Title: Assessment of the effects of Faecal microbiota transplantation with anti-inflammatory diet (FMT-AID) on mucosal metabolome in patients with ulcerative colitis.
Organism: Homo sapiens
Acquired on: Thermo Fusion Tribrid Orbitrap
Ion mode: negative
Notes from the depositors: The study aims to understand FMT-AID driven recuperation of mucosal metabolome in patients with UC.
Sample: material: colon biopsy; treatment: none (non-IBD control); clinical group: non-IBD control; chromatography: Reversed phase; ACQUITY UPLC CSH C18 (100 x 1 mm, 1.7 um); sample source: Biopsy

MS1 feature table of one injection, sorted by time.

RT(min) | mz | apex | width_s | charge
11.12 | 590.346 | 6.2e4 | 9 | 1
11.12 | 580.495 | 2.8e4 | 18 | 1
11.12 | 133.014 | 1.5e4 | 52 | -
11.12 | 403.250 | 1.3e4 | 7 | -
11.15 | 271.228 | 9.6e4 | 9 | 1
11.15 | 520.266 | 7.7e4 | 9 | 1
11.15 | 581.255 | 3.2e4 | 14 | -
11.15 | 468.183 | 3.1e4 | 14 | -
11.15 | 552.204 | 2.4e4 | 7 | -
11.15 | 313.275 | 1.7e4 | 11 | -
11.15 | 123.009 | 1.0e4 | 23 | -
11.18 | 173.538 | 6.5e4 | 9 | -
11.18 | 513.322 | 5.4e4 | 9 | -
11.18 | 512.299 | 3.6e4 | 14 | -
11.18 | 653.406 | 3.2e4 | 7 | -
11.18 | 335.264 | 2.0e4 | 100 | -
11.18 | 453.262 | 1.4e4 | 85 | -
11.18 | 578.346 | 7.6e3 | 9 | -
11.21 | 655.422 | 1.1e5 | 7 | 1
11.21 | 377.283 | 9.8e4 | 103 | -
11.21 | 701.428 | 9.7e4 | 9 | -
11.21 | 325.173 | 2.5e4 | 32 | -
11.21 | 303.200 | 2.3e4 | 107 | -
11.21 | 391.298 | 2.2e4 | 96 | -
11.21 | 429.180 | 1.9e4 | 14 | -
11.21 | 294.183 | 1.8e4 | 112 | -
11.21 | 433.272 | 1.6e4 | 109 | -
11.21 | 299.160 | 1.4e4 | 109 | -
11.21 | 383.353 | 1.3e4 | 73 | -
11.21 | 389.270 | 1.0e4 | 14 | -
11.23 | 546.393 | 6.2e4 | 43 | -
11.23 | 518.362 | 5.8e4 | 21 | 1
11.23 | 375.231 | 5.4e4 | 107 | 1
11.23 | 381.338 | 5.2e4 | 36 | 1
11.23 | 421.227 | 2.8e4 | 117 | -
11.23 | 728.561 | 2.8e4 | 36 | 1
11.23 | 744.556 | 2.7e4 | 20 | -
11.23 | 698.513 | 2.4e4 | 39 | -
11.23 | 435.288 | 2.4e4 | 100 | -
11.23 | 700.530 | 1.8e4 | 20 | -
11.23 | 774.546 | 1.7e4 | 16 | 1
11.23 | 321.244 | 1.6e4 | 11 | -
11.23 | 421.272 | 1.4e4 | 94 | -
11.23 | 339.212 | 1.1e4 | 28 | -
11.23 | 508.341 | 1.1e4 | 9 | -
11.23 | 321.220 | 1.1e4 | 30 | -
11.23 | 289.148 | 1.0e4 | 73 | -
11.23 | 310.178 | 9.3e3 | 41 | -
11.23 | 300.152 | 7.7e3 | 9 | -
11.26 | 746.514 | 7.3e4 | 20 | 1
11.26 | 423.252 | 4.9e4 | 112 | 1
11.26 | 748.530 | 4.7e4 | 20 | 1
11.26 | 750.546 | 3.8e4 | 20 | 1
11.26 | 716.524 | 3.7e4 | 18 | 1
11.26 | 492.346 | 3.3e4 | 16 | -
11.26 | 342.265 | 2.9e4 | 9 | -
11.26 | 299.202 | 2.4e4 | 7 | -
11.26 | 776.562 | 1.8e4 | 23 | 1
11.26 | 598.337 | 1.8e4 | 9 | -
11.26 | 566.320 | 1.5e4 | 9 | -
11.26 | 319.228 | 1.5e4 | 12 | -
11.26 | 395.263 | 1.4e4 | 98 | -
11.26 | 752.562 | 1.3e4 | 28 | -
11.26 | 771.519 | 1.3e4 | 68 | -
11.26 | 724.529 | 1.2e4 | 18 | -
11.26 | 792.556 | 1.1e4 | 21 | -
11.26 | 790.539 | 1.1e4 | 23 | -
11.26 | 736.529 | 9.0e3 | 9 | -
11.26 | 411.348 | 8.4e3 | 11 | -
11.26 | 445.273 | 8.3e3 | 27 | -
11.29 | 449.268 | 9.1e4 | 109 | 1
11.29 | 173.539 | 6.2e4 | 16 | -
11.29 | 634.334 | 5.9e4 | 11 | 1
11.29 | 731.405 | 5.9e4 | 9 | 1
11.29 | 451.283 | 5.6e4 | 101 | -
11.29 | 77.270 | 3.9e4 | 9 | -
11.29 | 448.284 | 3.9e4 | 11 | -
11.29 | 556.318 | 3.0e4 | 9 | -
11.29 | 506.325 | 2.4e4 | 12 | -
11.29 | 741.434 | 1.7e4 | 9 | -
11.29 | 367.286 | 9.1e3 | 11 | -
11.29 | 423.348 | 8.8e3 | 11 | -
11.32 | 457.227 | 6.2e4 | 11 | -
11.32 | 299.031 | 5.1e4 | 59 | -
11.32 | 119.573 | 2.3e4 | 9 | -
11.32 | 447.252 | 1.4e4 | 116 | -
11.32 | 701.533 | 1.0e4 | 12 | -
11.35 | 478.273 | 7.3e4 | 7 | 1
11.35 | 578.219 | 4.5e4 | 11 | 1
11.35 | 361.215 | 3.4e4 | 12 | -
11.35 | 608.252 | 1.9e4 | 9 | -
11.35 | 304.084 | 1.8e4 | 7 | -
11.35 | 138.056 | 8.7e3 | 34 | -
11.38 | 91.006 | 2.4e4 | 5 | -
11.38 | 492.310 | 1.4e4 | 12 | -
11.41 | 616.362 | 3.3e4 | 9 | -
11.41 | 391.288 | 2.2e4 | 84 | -
11.41 | 431.190 | 2.0e4 | 9 | -
11.41 | 240.081 | 9.2e3 | 16 | -
11.44 | 344.281 | 2.1e4 | 7 | -
11.44 | 337.311 | 1.7e4 | 32 | -
11.44 | 309.102 | 8.9e3 | 12 | -
11.44 | 280.236 | 7.5e3 | 12 | -
11.47 | 536.209 | 4.3e4 | 11 | -
11.47 | 566.241 | 2.0e4 | 11 | -
11.47 | 109.071 | 1.7e4 | 7 | -
11.47 | 402.250 | 1.3e4 | 93 | -
11.47 | 285.126 | 8.5e3 | 23 | -
11.50 | 419.302 | 9.1e4 | 9 | 1
11.50 | 436.301 | 5.6e4 | 11 | -
11.50 | 486.299 | 4.9e4 | 11 | 1
11.50 | 436.298 | 2.8e4 | 11 | -
11.50 | 436.385 | 2.8e4 | 11 | -
11.50 | 401.143 | 2.6e4 | 9 | -
11.50 | 227.202 | 2.4e4 | 9 | -
11.50 | 400.343 | 2.2e4 | 7 | -
11.50 | 369.205 | 1.9e4 | 7 | -
11.50 | 327.291 | 1.8e4 | 11 | -
11.50 | 283.137 | 1.3e4 | 121 | -
11.50 | 449.148 | 1.3e4 | 9 | -
11.53 | 468.310 | 8.4e4 | 11 | 1
11.53 | 368.281 | 2.0e4 | 9 | -
11.53 | 431.175 | 1.7e4 | 9 | -
11.53 | 534.357 | 1.2e4 | 12 | -
11.53 | 534.281 | 1.1e4 | 7 | -
11.56 | 367.244 | 5.6e4 | 9 | -
11.56 | 277.217 | 4.6e4 | 9 | -
11.56 | 249.153 | 2.4e4 | 50 | -
11.56 | 325.196 | 2.2e4 | 30 | -
11.56 | 439.284 | 2.0e4 | 7 | -
11.56 | 311.179 | 1.8e4 | 55 | -
11.56 | 269.131 | 1.3e4 | 109 | -
11.56 | 436.179 | 1.2e4 | 11 | -
11.56 | 339.212 | 1.1e4 | 25 | -
11.56 | 147.030 | 1.1e4 | 68 | -
11.59 | 265.157 | 2.1e4 | 44 | -
11.59 | 311.159 | 1.7e4 | 16 | -
11.59 | 596.394 | 1.5e4 | 9 | -
11.59 | 300.152 | 8.1e3 | 23 | -
11.59 | 389.210 | 7.2e3 | 11 | -
11.59 | 557.288 | 7.1e3 | 11 | -
11.62 | 802.561 | 7.7e4 | 44 | 1
11.62 | 826.561 | 6.1e4 | 48 | 1
11.62 | 550.352 | 5.1e4 | 11 | 1
11.62 | 516.346 | 3.3e4 | 16 | 1
11.62 | 355.195 | 2.5e4 | 119 | -
11.62 | 506.287 | 2.1e4 | 11 | -
11.62 | 391.289 | 1.8e4 | 16 | -
11.62 | 776.544 | 1.4e4 | 28 | -
11.62 | 472.246 | 1.2e4 | 44 | -
11.62 | 824.546 | 1.1e4 | 23 | -
11.62 | 482.303 | 1.0e4 | 11 | -
11.62 | 199.098 | 9.6e3 | 34 | -
11.62 | 156.067 | 9.4e3 | 32 | -
11.62 | 232.932 | 9.4e3 | 18 | -
11.62 | 379.269 | 9.0e3 | 12 | -
11.62 | 433.236 | 8.5e3 | 37 | -
11.62 | 115.934 | 7.2e3 | 18 | -
11.65 | 370.296 | 3.9e4 | 9 | -
11.65 | 173.926 | 3.1e4 | 14 | -
11.65 | 129.936 | 1.8e4 | 12 | -
11.65 | 703.279 | 1.4e4 | 14 | -
11.65 | 312.973 | 1.4e4 | 39 | -
11.65 | 295.137 | 1.3e4 | 89 | -
11.65 | 138.020 | 8.9e3 | 14 | -
11.65 | 550.316 | 7.9e3 | 18 | -
11.68 | 443.248 | 6.8e4 | 11 | -
11.68 | 392.208 | 3.0e4 | 48 | -
11.68 | 562.225 | 2.6e4 | 7 | -
11.68 | 489.253 | 2.5e4 | 11 | -
11.68 | 580.362 | 2.3e4 | 9 | -
11.68 | 462.280 | 2.2e4 | 12 | -
11.68 | 155.002 | 1.5e4 | 144 | -
11.68 | 581.498 | 1.4e4 | 14 | -
11.68 | 831.596 | 1.3e4 | 36 | -
11.68 | 325.199 | 9.0e3 | 7 | -
11.68 | 72.993 | 8.4e3 | 16 | -
11.71 | 592.257 | 3.6e4 | 14 | -
11.71 | 353.180 | 1.6e4 | 132 | -
11.71 | 642.363 | 1.6e4 | 14 | -
11.71 | 598.274 | 1.3e4 | 11 | -
11.71 | 68.996 | 1.1e4 | 80 | -
11.71 | 568.495 | 1.1e4 | 20 | -
11.71 | 872.565 | 9.7e3 | 20 | -
11.71 | 850.562 | 9.1e3 | 20 | -
11.74 | 508.341 | 9.0e4 | 21 | 1
11.74 | 492.310 | 4.0e4 | 14 | -
11.74 | 369.174 | 2.3e4 | 34 | -
11.74 | 467.278 | 2.1e4 | 20 | -
11.74 | 174.960 | 1.4e4 | 30 | -
11.74 | 885.551 | 7.0e3 | 9 | -
11.77 | 309.175 | 5.8e4 | 123 | -
11.77 | 412.192 | 5.2e4 | 12 | -
11.77 | 210.098 | 4.4e4 | 76 | -
11.77 | 353.143 | 4.3e4 | 11 | -
11.77 | 580.495 | 3.1e4 | 23 | -
11.77 | 494.325 | 2.7e4 | 14 | -
11.77 | 353.306 | 2.4e4 | 14 | -
11.77 | 548.298 | 1.6e4 | 14 | -
11.77 | 291.164 | 1.5e4 | 87 | -
